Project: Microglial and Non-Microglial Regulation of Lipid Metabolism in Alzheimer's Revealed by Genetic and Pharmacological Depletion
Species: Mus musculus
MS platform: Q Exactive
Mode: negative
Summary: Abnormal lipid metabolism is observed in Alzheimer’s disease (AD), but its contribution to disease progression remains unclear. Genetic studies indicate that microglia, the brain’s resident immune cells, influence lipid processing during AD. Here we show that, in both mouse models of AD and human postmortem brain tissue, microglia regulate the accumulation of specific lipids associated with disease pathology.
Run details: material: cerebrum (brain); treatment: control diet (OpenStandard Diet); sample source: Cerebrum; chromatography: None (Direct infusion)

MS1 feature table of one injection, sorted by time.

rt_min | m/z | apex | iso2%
1.14 | 573.486 | 1.5e4 | -
1.14 | 601.360 | 1.5e4 | -
1.14 | 607.565 | 1.5e4 | -
1.15 | 559.398 | 2.4e4 | -
1.15 | 913.578 | 2.4e4 | -
1.15 | 557.419 | 2.4e4 | -
1.15 | 583.528 | 2.3e4 | -
1.15 | 681.665 | 2.2e4 | -
1.15 | 880.507 | 2.2e4 | -
1.15 | 795.442 | 2.2e4 | -
1.15 | 579.533 | 2.2e4 | -
1.15 | 612.563 | 2.1e4 | -
1.15 | 826.567 | 2.1e4 | -
1.15 | 587.429 | 2.1e4 | -
1.15 | 778.572 | 1.9e4 | -
1.15 | 671.560 | 1.9e4 | -
1.15 | 686.519 | 1.9e4 | -
1.15 | 676.947 | 1.5e4 | -
1.16 | 678.402 | 3.1e4 | -
1.16 | 705.674 | 2.9e4 | -
1.16 | 626.542 | 2.7e4 | -
1.16 | 563.502 | 2.3e4 | -
1.16 | 647.463 | 2.1e4 | -
1.16 | 554.485 | 2.1e4 | -
1.16 | 779.710 | 1.7e4 | -
1.16 | 613.408 | 1.4e4 | -
1.18 | 835.487 | 2.0e4 | -
1.19 | 764.521 | 3.2e4 | -
1.19 | 685.514 | 3.0e4 | -
1.19 | 747.495 | 2.6e4 | -
1.19 | 796.985 | 2.6e4 | -
1.19 | 704.404 | 2.6e4 | -
1.19 | 719.466 | 2.4e4 | -
1.19 | 607.360 | 2.4e4 | -
1.19 | 712.463 | 2.2e4 | -
1.19 | 668.589 | 1.9e4 | -
1.19 | 841.567 | 1.6e4 | -
1.19 | 645.448 | 1.5e4 | -
1.19 | 782.533 | 1.4e4 | -
1.20 | 746.970 | 3.2e4 | -
1.20 | 593.406 | 2.8e4 | -
1.20 | 852.573 | 2.8e4 | -
1.20 | 692.941 | 1.8e4 | -
1.21 | 822.539 | 3.1e4 | -
1.21 | 563.333 | 1.6e4 | -
1.22 | 609.287 | 2.2e4 | -
1.22 | 871.531 | 1.8e4 | -
1.22 | 942.806 | 1.2e4 | -
1.23 | 690.586 | 2.2e4 | -
1.24 | 788.972 | 3.4e4 | -
1.24 | 695.462 | 3.3e4 | -
1.24 | 624.278 | 3.2e4 | -
1.24 | 716.521 | 3.2e4 | -
1.24 | 844.604 | 3.2e4 | -
1.24 | 611.559 | 3.0e4 | -
1.24 | 794.568 | 2.8e4 | -
1.24 | 758.468 | 2.7e4 | -
1.24 | 721.461 | 2.7e4 | -
1.24 | 907.532 | 2.4e4 | -
1.24 | 770.425 | 2.4e4 | -
1.24 | 703.516 | 2.4e4 | -
1.24 | 836.576 | 2.3e4 | -
1.24 | 818.579 | 2.1e4 | -
1.24 | 765.524 | 2.1e4 | -
1.24 | 651.405 | 2.0e4 | -
1.24 | 711.365 | 2.0e4 | -
1.24 | 559.361 | 1.8e4 | -
1.24 | 850.569 | 1.8e4 | -
1.24 | 934.939 | 1.7e4 | -
1.24 | 796.512 | 1.6e4 | -
1.25 | 774.526 | 2.5e4 | -
1.25 | 795.547 | 2.3e4 | -
1.25 | 609.948 | 2.0e4 | -
1.25 | 581.273 | 2.0e4 | -
1.25 | 704.958 | 1.7e4 | -
1.27 | 644.958 | 1.9e4 | -
1.28 | 611.587 | 2.7e4 | -
1.28 | 860.523 | 2.0e4 | -
1.29 | 571.349 | 1.9e4 | -
1.29 | 738.958 | 1.8e4 | -
1.30 | 904.946 | 1.5e4 | -
1.31 | 838.539 | 2.6e4 | -
1.31 | 692.940 | 2.2e4 | -
1.31 | 746.970 | 2.1e4 | -
1.31 | 694.356 | 2.1e4 | -
1.31 | 641.534 | 2.0e4 | -
1.31 | 880.508 | 1.9e4 | -
1.31 | 623.295 | 1.7e4 | -
1.31 | 759.463 | 1.6e4 | -
1.32 | 771.977 | 3.1e4 | -
1.32 | 602.426 | 3.1e4 | -
1.32 | 778.573 | 2.7e4 | -
1.32 | 751.544 | 2.7e4 | -
1.32 | 772.395 | 2.6e4 | -
1.32 | 694.677 | 2.5e4 | -
1.32 | 822.540 | 2.4e4 | -
1.32 | 588.505 | 2.1e4 | -
1.32 | 601.360 | 1.9e4 | -
1.32 | 607.360 | 1.8e4 | -
1.32 | 553.445 | 1.7e4 | -
